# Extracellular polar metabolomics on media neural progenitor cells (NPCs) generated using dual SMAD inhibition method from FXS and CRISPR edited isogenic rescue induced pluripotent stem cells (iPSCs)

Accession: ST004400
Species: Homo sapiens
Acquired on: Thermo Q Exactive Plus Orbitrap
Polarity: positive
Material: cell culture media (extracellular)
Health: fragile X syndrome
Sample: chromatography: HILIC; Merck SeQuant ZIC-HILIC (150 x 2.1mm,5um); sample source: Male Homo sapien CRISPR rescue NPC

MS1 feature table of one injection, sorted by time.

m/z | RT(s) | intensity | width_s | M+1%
104.096 | 603 | 1.3e5 | 20 | -
96.064 | 603 | 5.5e4 | 164 | -
300.884 | 603 | 4.3e4 | 14 | -
309.165 | 605 | 1.4e5 | 14 | -
118.090 | 605 | 8.4e4 | 30 | -
148.087 | 605 | 6.9e4 | 16 | -
133.101 | 605 | 6.0e4 | 9 | -
145.170 | 605 | 4.8e4 | 17 | -
188.091 | 606 | 6.5e4 | 19 | -
152.057 | 606 | 6.1e4 | 37 | -
302.168 | 606 | 4.9e4 | 26 | -
164.070 | 606 | 4.6e4 | 11 | -
130.097 | 608 | 2.0e5 | 22 | -
122.067 | 608 | 1.4e5 | 9 | -
113.030 | 608 | 1.2e5 | 30 | -
156.991 | 608 | 7.0e4 | 125 | -
133.079 | 608 | 6.0e4 | 11 | -
163.098 | 609 | 3.5e5 | 32 | -
265.096 | 609 | 3.4e5 | 33 | -
212.212 | 609 | 1.7e5 | 158 | -
265.092 | 609 | 1.3e5 | 29 | -
265.134 | 609 | 5.4e4 | 13 | -
264.973 | 609 | 5.4e4 | 20 | -
163.144 | 609 | 4.9e4 | 13 | -
122.096 | 609 | 4.7e4 | 7 | -
83.050 | 609 | 4.0e4 | 9 | -
123.068 | 610 | 2.3e5 | 29 | -
91.055 | 610 | 1.2e5 | 29 | -
184.108 | 610 | 6.6e4 | 186 | -
280.983 | 610 | 6.2e4 | 59 | -
144.927 | 610 | 6.1e4 | 42 | -
127.058 | 610 | 4.7e4 | 16 | -
343.089 | 610 | 3.9e4 | 11 | -
190.097 | 612 | 7.2e4 | 127 | -
202.921 | 612 | 5.6e4 | 33 | -
198.079 | 613 | 1.3e5 | 19 | -
247.101 | 613 | 8.1e4 | 27 | -
126.037 | 613 | 7.6e4 | 24 | -
132.089 | 613 | 5.7e4 | 23 | -
155.129 | 613 | 5.7e4 | 17 | -
71.069 | 613 | 5.0e4 | 10 | -
124.112 | 613 | 4.9e4 | 30 | -
117.066 | 613 | 4.4e4 | 11 | -
128.953 | 615 | 3.1e5 | 99 | -
265.130 | 615 | 1.3e5 | 29 | -
263.096 | 615 | 8.4e4 | 39 | -
265.139 | 615 | 6.7e4 | 10 | -
149.107 | 615 | 5.3e4 | 17 | -
101.060 | 615 | 5.0e4 | 13 | -
427.095 | 616 | 1.6e5 | 17 | -
142.050 | 616 | 7.4e4 | 14 | -
150.102 | 616 | 7.4e4 | 55 | -
145.047 | 616 | 6.5e4 | 23 | -
144.042 | 616 | 5.9e4 | 11 | -
351.937 | 616 | 5.3e4 | 43 | -
452.880 | 618 | 9.8e4 | 116 | -
213.093 | 618 | 4.2e4 | 24 | -
175.144 | 619 | 2.7e5 | 29 | -
167.154 | 619 | 1.7e5 | 174 | -
382.190 | 619 | 8.1e4 | 17 | -
196.116 | 619 | 7.1e4 | 55 | -
105.106 | 619 | 6.6e4 | 10 | -
142.142 | 619 | 4.9e4 | 23 | -
442.146 | 620 | 2.7e5 | 11 | -
295.093 | 620 | 1.1e5 | 13 | -
122.067 | 620 | 1.1e5 | 16 | -
464.129 | 620 | 6.5e4 | 9 | -
136.076 | 622 | 5.4e4 | 105 | -
178.072 | 622 | 5.1e4 | 11 | -
173.201 | 622 | 5.0e4 | 11 | -
118.082 | 623 | 1.2e5 | 36 | -
158.117 | 623 | 7.3e4 | 160 | -
137.107 | 623 | 6.2e4 | 57 | -
87.056 | 623 | 5.9e4 | 43 | -
148.108 | 623 | 5.5e4 | 49 | -
145.047 | 623 | 4.8e4 | 12 | -
239.160 | 623 | 4.8e4 | 26 | -
112.039 | 623 | 3.8e4 | 10 | -
149.082 | 625 | 6.6e4 | 43 | -
122.060 | 625 | 5.0e4 | 16 | -
383.217 | 625 | 4.7e4 | 29 | -
126.066 | 626 | 6.1e4 | 150 | -
172.169 | 626 | 4.4e4 | 33 | -
126.128 | 626 | 3.7e4 | 11 | -
134.117 | 628 | 1.1e5 | 36 | -
152.082 | 628 | 5.8e4 | 149 | -
156.102 | 628 | 3.7e4 | 10 | -
118.090 | 631 | 1.1e5 | 73 | -
175.119 | 631 | 5.8e4 | 17 | -
197.008 | 631 | 5.1e4 | 19 | -
178.035 | 631 | 4.4e4 | 37 | -
200.139 | 631 | 4.4e4 | 30 | -
221.017 | 631 | 4.3e4 | 10 | -
117.066 | 631 | 4.2e4 | 10 | -
127.050 | 631 | 4.2e4 | 42 | -
156.065 | 631 | 4.0e4 | 14 | -
133.101 | 631 | 3.6e4 | 9 | -
122.006 | 632 | 7.2e4 | 115 | -
103.087 | 632 | 5.4e4 | 9 | -
207.017 | 632 | 4.7e4 | 7 | -
